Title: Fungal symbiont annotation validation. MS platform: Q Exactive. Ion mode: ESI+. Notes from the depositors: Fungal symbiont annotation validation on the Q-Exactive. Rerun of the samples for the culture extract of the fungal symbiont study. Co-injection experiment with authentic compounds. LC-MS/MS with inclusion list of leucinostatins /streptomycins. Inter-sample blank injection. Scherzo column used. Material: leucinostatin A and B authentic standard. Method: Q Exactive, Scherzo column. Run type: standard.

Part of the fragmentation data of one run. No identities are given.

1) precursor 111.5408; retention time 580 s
MID-SIZE PEAKS, 10-30%: [98.007]
BIG PEAKS, 30-100%: [88.004	89.002	97.009]

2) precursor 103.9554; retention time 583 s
MID-SIZE PEAKS, 10-30%: [90.020]
BIG PEAKS, 30-100%: [72.009	81.014	97.007]

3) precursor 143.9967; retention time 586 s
SMALL PEAKS, 0-10%: [70.013	80.016	91.028	102.970	103.956	117.980]
MID-SIZE PEAKS, 10-30%: [84.960	88.023	116.972	120.965]
BIG PEAKS, 30-100%: [79.018	121.966]

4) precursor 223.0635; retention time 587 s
MID-SIZE PEAKS, 10-30%: [102.861	108.936	147.045]
BIG PEAKS, 30-100%: [209.012	223.064]

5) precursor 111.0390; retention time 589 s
SMALL PEAKS, 0-10%: [89.002]
BIG PEAKS, 30-100%: [88.004	97.009]

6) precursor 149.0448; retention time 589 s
MID-SIZE PEAKS, 10-30%: [121.040	126.972	140.951	144.982	146.975	149.044]
BIG PEAKS, 30-100%: [121.028]

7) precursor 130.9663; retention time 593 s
SMALL PEAKS, 0-10%: [87.004	116.972]
MID-SIZE PEAKS, 10-30%: [115.964]
BIG PEAKS, 30-100%: [88.004	97.009]

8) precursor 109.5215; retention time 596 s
SMALL PEAKS, 0-10%: [71.941	72.937	79.054	81.070	86.006	90.947	105.003]
MID-SIZE PEAKS, 10-30%: [74.998	77.999	96.009]
BIG PEAKS, 30-100%: [87.004]

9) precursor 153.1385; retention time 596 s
SMALL PEAKS, 0-10%: [71.940	88.004	97.009	100.014	101.011	109.019	112.018	115.964	117.960	135.970	140.975]
MID-SIZE PEAKS, 10-30%: [98.007]
BIG PEAKS, 30-100%: [89.002	153.138]

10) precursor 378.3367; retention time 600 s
SMALL PEAKS, 0-10%: [85.101	151.096	214.038	244.195	271.073	273.044	359.773]
MID-SIZE PEAKS, 10-30%: [71.086	73.029]
BIG PEAKS, 30-100%: [378.334]

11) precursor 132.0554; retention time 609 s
SMALL PEAKS, 0-10%: [73.029	116.972]
MID-SIZE PEAKS, 10-30%: [98.007	115.964	117.959]
BIG PEAKS, 30-100%: [88.004	89.002	97.009]

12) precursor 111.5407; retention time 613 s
MID-SIZE PEAKS, 10-30%: [98.007]
BIG PEAKS, 30-100%: [88.004	89.002	97.009]

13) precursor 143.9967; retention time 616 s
SMALL PEAKS, 0-10%: [80.016	91.027	102.970	103.955	117.980]
MID-SIZE PEAKS, 10-30%: [70.013	84.960	88.023	116.972	120.965]
BIG PEAKS, 30-100%: [79.018	121.966]

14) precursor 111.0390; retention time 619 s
SMALL PEAKS, 0-10%: [89.002]
BIG PEAKS, 30-100%: [88.004	97.009]

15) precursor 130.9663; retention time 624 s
SMALL PEAKS, 0-10%: [87.004	116.972]
MID-SIZE PEAKS, 10-30%: [115.964]
BIG PEAKS, 30-100%: [88.004	97.009]

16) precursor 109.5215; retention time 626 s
SMALL PEAKS, 0-10%: [71.940	72.937	81.070	84.003	86.006	90.948	93.045	96.009	98.014]
MID-SIZE PEAKS, 10-30%: [74.998	77.999]
BIG PEAKS, 30-100%: [87.004]

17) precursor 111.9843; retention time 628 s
SMALL PEAKS, 0-10%: [88.004	97.010]
BIG PEAKS, 30-100%: [89.002	98.007]

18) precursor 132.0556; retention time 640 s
SMALL PEAKS, 0-10%: [73.029	116.972]
MID-SIZE PEAKS, 10-30%: [98.007	115.964	117.959]
BIG PEAKS, 30-100%: [88.004	89.002	97.010]

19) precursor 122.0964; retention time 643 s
MID-SIZE PEAKS, 10-30%: [70.013]
BIG PEAKS, 30-100%: [79.018	88.023	122.096]

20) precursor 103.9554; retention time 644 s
MID-SIZE PEAKS, 10-30%: [72.009	92.987	97.008	103.956]
BIG PEAKS, 30-100%: [81.015	90.020]

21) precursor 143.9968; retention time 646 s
SMALL PEAKS, 0-10%: [70.013	80.016	91.027	102.970	103.956	117.980]
MID-SIZE PEAKS, 10-30%: [84.960	88.023	116.972	120.965]
BIG PEAKS, 30-100%: [79.018	121.966]

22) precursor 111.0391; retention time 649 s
SMALL PEAKS, 0-10%: [89.002]
BIG PEAKS, 30-100%: [88.004	97.010]

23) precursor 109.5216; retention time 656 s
SMALL PEAKS, 0-10%: [71.940	72.937	77.999	81.070	84.003	86.006	90.948	96.009	98.014]
MID-SIZE PEAKS, 10-30%: [74.998]
BIG PEAKS, 30-100%: [87.004]

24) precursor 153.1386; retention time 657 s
SMALL PEAKS, 0-10%: [71.940	88.004	97.010	100.014	101.011	112.018	112.967	115.964	117.959	135.970	140.975]
MID-SIZE PEAKS, 10-30%: [98.007]
BIG PEAKS, 30-100%: [89.002	153.139]

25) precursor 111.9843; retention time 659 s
SMALL PEAKS, 0-10%: [97.010]
MID-SIZE PEAKS, 10-30%: [88.004]
BIG PEAKS, 30-100%: [89.002	98.007]

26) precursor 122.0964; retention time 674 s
MID-SIZE PEAKS, 10-30%: [70.013]
BIG PEAKS, 30-100%: [79.018	88.023	122.096]

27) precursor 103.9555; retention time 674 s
BIG PEAKS, 30-100%: [81.015	90.020]

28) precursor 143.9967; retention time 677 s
SMALL PEAKS, 0-10%: [70.013	102.970	103.955	117.980]
MID-SIZE PEAKS, 10-30%: [79.018	84.960	88.023	116.972	120.965]
BIG PEAKS, 30-100%: [121.966]

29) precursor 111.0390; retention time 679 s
SMALL PEAKS, 0-10%: [89.002]
BIG PEAKS, 30-100%: [88.004	97.009]

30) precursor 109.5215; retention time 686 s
SMALL PEAKS, 0-10%: [71.941	79.055	81.070	83.061	86.007	90.948	96.009	98.014]
MID-SIZE PEAKS, 10-30%: [74.998	77.999]
BIG PEAKS, 30-100%: [87.004]

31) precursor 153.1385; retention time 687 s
SMALL PEAKS, 0-10%: [71.940	79.997	88.004	97.010	100.014	101.011	112.018	117.959	118.967	135.970	140.975]
MID-SIZE PEAKS, 10-30%: [98.007]
BIG PEAKS, 30-100%: [89.002	153.139]

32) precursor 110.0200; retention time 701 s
SMALL PEAKS, 0-10%: [71.940	72.937	90.948	93.045	96.009	98.013	105.003]
MID-SIZE PEAKS, 10-30%: [74.998	77.999	88.004	97.010]
BIG PEAKS, 30-100%: [87.004]

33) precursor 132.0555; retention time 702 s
SMALL PEAKS, 0-10%: [73.029	116.972]
MID-SIZE PEAKS, 10-30%: [98.007	115.964	117.959]
BIG PEAKS, 30-100%: [88.004	89.002	97.009]

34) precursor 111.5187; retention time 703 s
SMALL PEAKS, 0-10%: [78.999]
MID-SIZE PEAKS, 10-30%: [98.007]
BIG PEAKS, 30-100%: [88.004	89.002	97.009]

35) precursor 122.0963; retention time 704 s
MID-SIZE PEAKS, 10-30%: [70.013]
BIG PEAKS, 30-100%: [79.018	88.023	122.096]

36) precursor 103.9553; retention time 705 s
BIG PEAKS, 30-100%: [81.014	90.020]

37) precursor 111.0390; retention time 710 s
SMALL PEAKS, 0-10%: [89.002	98.007]
BIG PEAKS, 30-100%: [88.004	97.009]

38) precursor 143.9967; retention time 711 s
SMALL PEAKS, 0-10%: [70.013	84.960	103.955]
MID-SIZE PEAKS, 10-30%: [79.018	88.023	116.972	120.965]
BIG PEAKS, 30-100%: [121.966]

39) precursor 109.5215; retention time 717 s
SMALL PEAKS, 0-10%: [71.941	77.999	79.054	81.070	82.065	84.003	89.008	93.045	96.009	98.014]
MID-SIZE PEAKS, 10-30%: [74.998]
BIG PEAKS, 30-100%: [87.004]

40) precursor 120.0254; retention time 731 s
MID-SIZE PEAKS, 10-30%: [86.004]
BIG PEAKS, 30-100%: [79.021	102.091]

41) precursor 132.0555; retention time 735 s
SMALL PEAKS, 0-10%: [73.029	78.999	116.972]
MID-SIZE PEAKS, 10-30%: [98.007	115.964	117.959]
BIG PEAKS, 30-100%: [88.004	89.002	97.009]

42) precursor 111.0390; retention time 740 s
SMALL PEAKS, 0-10%: [78.999	89.002	98.007]
BIG PEAKS, 30-100%: [88.004	97.010]

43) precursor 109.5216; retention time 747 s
SMALL PEAKS, 0-10%: [72.937	81.070	82.065	83.060	84.003	86.007	89.951	93.045	96.009	98.013]
MID-SIZE PEAKS, 10-30%: [71.941	77.999]
BIG PEAKS, 30-100%: [74.998	87.004]

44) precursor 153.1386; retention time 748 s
SMALL PEAKS, 0-10%: [71.941	79.997	88.004	97.010	100.014	101.011	112.018	115.964	117.960	135.970	140.976]
MID-SIZE PEAKS, 10-30%: [98.007]
BIG PEAKS, 30-100%: [89.002	153.139]

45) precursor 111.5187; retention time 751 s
SMALL PEAKS, 0-10%: [78.999]
MID-SIZE PEAKS, 10-30%: [98.007]
BIG PEAKS, 30-100%: [88.004	89.002	97.009]

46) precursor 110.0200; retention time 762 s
SMALL PEAKS, 0-10%: [83.060	84.003	89.951	90.948	93.044	98.014]
MID-SIZE PEAKS, 10-30%: [71.940	77.999	88.004	96.009	97.009]
BIG PEAKS, 30-100%: [74.998	87.004]

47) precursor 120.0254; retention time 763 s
BIG PEAKS, 30-100%: [78.931	79.021	102.091	109.138	118.122]

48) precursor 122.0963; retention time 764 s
MID-SIZE PEAKS, 10-30%: [70.013]
BIG PEAKS, 30-100%: [79.018	88.023	122.096]

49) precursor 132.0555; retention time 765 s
SMALL PEAKS, 0-10%: [73.029	78.999	116.972]
MID-SIZE PEAKS, 10-30%: [98.007	115.964	117.959]
BIG PEAKS, 30-100%: [88.004	89.002	97.009]

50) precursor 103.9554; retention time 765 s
BIG PEAKS, 30-100%: [81.015	87.217	99.167]

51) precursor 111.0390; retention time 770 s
SMALL PEAKS, 0-10%: [89.002	98.007]
BIG PEAKS, 30-100%: [88.004	97.009]

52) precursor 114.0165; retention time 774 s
SMALL PEAKS, 0-10%: [80.034	90.001	100.024]
MID-SIZE PEAKS, 10-30%: [72.937	81.996	86.060	90.948	100.006]
BIG PEAKS, 30-100%: [71.029	91.001]

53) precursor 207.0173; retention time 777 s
SMALL PEAKS, 0-10%: [156.990	165.991]
MID-SIZE PEAKS, 10-30%: [116.972	184.001]
BIG PEAKS, 30-100%: [115.964	133.974]

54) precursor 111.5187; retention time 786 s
MID-SIZE PEAKS, 10-30%: [98.007]
BIG PEAKS, 30-100%: [88.004	89.002	97.009]

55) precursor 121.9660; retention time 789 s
MID-SIZE PEAKS, 10-30%: [70.013]
BIG PEAKS, 30-100%: [79.018	88.023]

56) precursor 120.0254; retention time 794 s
BIG PEAKS, 30-100%: [79.021	93.045	102.091]

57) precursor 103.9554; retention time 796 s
BIG PEAKS, 30-100%: [81.014]

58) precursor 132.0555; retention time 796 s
SMALL PEAKS, 0-10%: [73.029	116.972	118.967]
MID-SIZE PEAKS, 10-30%: [98.007	115.964	117.959]
BIG PEAKS, 30-100%: [88.004	89.002	97.009]

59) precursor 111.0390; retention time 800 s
SMALL PEAKS, 0-10%: [89.002	98.007]
BIG PEAKS, 30-100%: [88.004	97.010]

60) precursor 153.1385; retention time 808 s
SMALL PEAKS, 0-10%: [79.997	88.004	97.009	100.014	101.011	109.019	112.018	115.964	117.959	135.970	140.975]
MID-SIZE PEAKS, 10-30%: [98.007]
BIG PEAKS, 30-100%: [89.002	153.139]

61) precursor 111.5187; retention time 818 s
MID-SIZE PEAKS, 10-30%: [98.007]
BIG PEAKS, 30-100%: [88.004	89.002	97.010]

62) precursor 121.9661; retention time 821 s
SMALL PEAKS, 0-10%: [121.966]
MID-SIZE PEAKS, 10-30%: [70.013]
BIG PEAKS, 30-100%: [79.018	88.023]

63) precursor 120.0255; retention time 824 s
BIG PEAKS, 30-100%: [79.021	93.045	102.091]

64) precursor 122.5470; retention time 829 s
SMALL PEAKS, 0-10%: [79.054	81.070]
MID-SIZE PEAKS, 10-30%: [70.013]
BIG PEAKS, 30-100%: [79.018	88.023]

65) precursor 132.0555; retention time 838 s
SMALL PEAKS, 0-10%: [73.029	116.972]
MID-SIZE PEAKS, 10-30%: [98.007	115.964	117.959]
BIG PEAKS, 30-100%: [88.004	89.002	97.009]

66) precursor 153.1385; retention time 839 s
SMALL PEAKS, 0-10%: [79.997	88.004	90.001	97.010	100.014	101.011	112.018	115.964	117.959	135.970	140.975]
MID-SIZE PEAKS, 10-30%: [98.007]
BIG PEAKS, 30-100%: [89.002	153.139]

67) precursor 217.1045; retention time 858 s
SMALL PEAKS, 0-10%: [137.151	189.885]
MID-SIZE PEAKS, 10-30%: [90.977]
BIG PEAKS, 30-100%: [80.948	217.105]

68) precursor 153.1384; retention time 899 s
SMALL PEAKS, 0-10%: [79.997	88.004	97.009	100.014	101.011	111.080	112.018	117.960	133.975	135.970	140.975]
MID-SIZE PEAKS, 10-30%: [89.002	98.007]
BIG PEAKS, 30-100%: [153.139]

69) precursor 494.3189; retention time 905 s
SMALL PEAKS, 0-10%: [91.054	91.864	147.116	196.049	209.268	424.853	477.293]
BIG PEAKS, 30-100%: [253.042	309.104	365.168	421.230]

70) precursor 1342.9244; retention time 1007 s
SMALL PEAKS, 0-10%: [102.872	116.937	251.047	534.606	688.199	1100.037]
BIG PEAKS, 30-100%: [327.077	383.140	439.203	495.265	551.328	607.390	663.452]

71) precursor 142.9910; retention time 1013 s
SMALL PEAKS, 0-10%: [100.112	118.967]
MID-SIZE PEAKS, 10-30%: [70.013]
BIG PEAKS, 30-100%: [79.018	88.023]

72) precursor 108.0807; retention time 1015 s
SMALL PEAKS, 0-10%: [76.002	77.001	94.012]
MID-SIZE PEAKS, 10-30%: [86.006]
BIG PEAKS, 30-100%: [85.007	108.081]

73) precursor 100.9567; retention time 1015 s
SMALL PEAKS, 0-10%: [70.013	72.937	76.933	84.044	87.002	99.006	100.957]
MID-SIZE PEAKS, 10-30%: [88.023	90.001]
BIG PEAKS, 30-100%: [79.018	89.002	98.007]

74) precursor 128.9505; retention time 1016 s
SMALL PEAKS, 0-10%: [88.953	94.012	95.012	95.031	97.015	118.967]
MID-SIZE PEAKS, 10-30%: [77.001	122.019]
BIG PEAKS, 30-100%: [85.007	86.006	111.968]

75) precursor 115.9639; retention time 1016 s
SMALL PEAKS, 0-10%: [72.937	74.097	91.999	102.004]
MID-SIZE PEAKS, 10-30%: [72.028	83.994	110.958	115.964]
BIG PEAKS, 30-100%: [74.931	74.938	92.948	92.999]

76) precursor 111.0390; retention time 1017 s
SMALL PEAKS, 0-10%: [77.999	89.002]
MID-SIZE PEAKS, 10-30%: [87.004]
BIG PEAKS, 30-100%: [88.004	97.009]

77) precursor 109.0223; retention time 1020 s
SMALL PEAKS, 0-10%: [70.942	72.937	74.998	77.001	88.952	90.948	95.012	96.009]
MID-SIZE PEAKS, 10-30%: [77.999]
BIG PEAKS, 30-100%: [86.006	87.004]

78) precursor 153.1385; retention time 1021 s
SMALL PEAKS, 0-10%: [71.940	106.963	112.966	117.959	130.966]
MID-SIZE PEAKS, 10-30%: [71.930	88.952	89.002	98.007	148.977]
BIG PEAKS, 30-100%: [70.942	111.968	129.979	153.138]

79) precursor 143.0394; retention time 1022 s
SMALL PEAKS, 0-10%: [84.960	120.023]
MID-SIZE PEAKS, 10-30%: [70.013]
BIG PEAKS, 30-100%: [79.018	88.023]

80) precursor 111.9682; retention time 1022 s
SMALL PEAKS, 0-10%: [70.040	71.930	88.004	97.010	106.963	111.968]
MID-SIZE PEAKS, 10-30%: [88.952]
BIG PEAKS, 30-100%: [70.942	89.002	98.007]

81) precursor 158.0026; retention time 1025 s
MID-SIZE PEAKS, 10-30%: [78.997	88.968	90.948	107.950	117.959	125.961]
BIG PEAKS, 30-100%: [72.937	97.008	106.992	125.002	128.951	135.945	146.961	153.956]

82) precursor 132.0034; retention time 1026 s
SMALL PEAKS, 0-10%: [73.029	90.948	99.003	113.964	116.972	121.966]
MID-SIZE PEAKS, 10-30%: [72.937	98.007	115.964	117.959	122.019]
BIG PEAKS, 30-100%: [88.004	89.002	97.009]

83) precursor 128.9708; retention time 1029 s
SMALL PEAKS, 0-10%: [70.942	77.001	97.008	118.967]
MID-SIZE PEAKS, 10-30%: [87.944	88.952	95.012	105.955	122.019	123.965	128.971]
BIG PEAKS, 30-100%: [85.007	86.006	111.968]

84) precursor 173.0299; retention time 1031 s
MID-SIZE PEAKS, 10-30%: [89.940	99.003	107.950	125.961	128.951	130.966	131.968	132.003	146.961	149.940]
BIG PEAKS, 30-100%: [122.019	148.977	149.979	150.014]

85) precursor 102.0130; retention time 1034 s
SMALL PEAKS, 0-10%: [74.976	97.008]
MID-SIZE PEAKS, 10-30%: [70.013]
BIG PEAKS, 30-100%: [79.018	88.023]

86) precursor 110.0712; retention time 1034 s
SMALL PEAKS, 0-10%: [72.937	90.948	96.009	110.071]
MID-SIZE PEAKS, 10-30%: [77.999]
BIG PEAKS, 30-100%: [87.004]

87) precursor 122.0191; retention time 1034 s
SMALL PEAKS, 0-10%: [122.019]
MID-SIZE PEAKS, 10-30%: [70.013]
BIG PEAKS, 30-100%: [79.018	88.023]

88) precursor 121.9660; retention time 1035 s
SMALL PEAKS, 0-10%: [121.966]
MID-SIZE PEAKS, 10-30%: [70.013]
BIG PEAKS, 30-100%: [79.018	88.023]

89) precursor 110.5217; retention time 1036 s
SMALL PEAKS, 0-10%: [72.937	90.948	96.009	97.009]
MID-SIZE PEAKS, 10-30%: [77.999	88.004]
BIG PEAKS, 30-100%: [87.004]

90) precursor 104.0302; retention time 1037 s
SMALL PEAKS, 0-10%: [72.009	90.020	99.003]
MID-SIZE PEAKS, 10-30%: [78.997	81.014]
BIG PEAKS, 30-100%: [97.008]

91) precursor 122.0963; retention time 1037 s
MID-SIZE PEAKS, 10-30%: [70.013	122.096]
BIG PEAKS, 30-100%: [79.018	88.023]
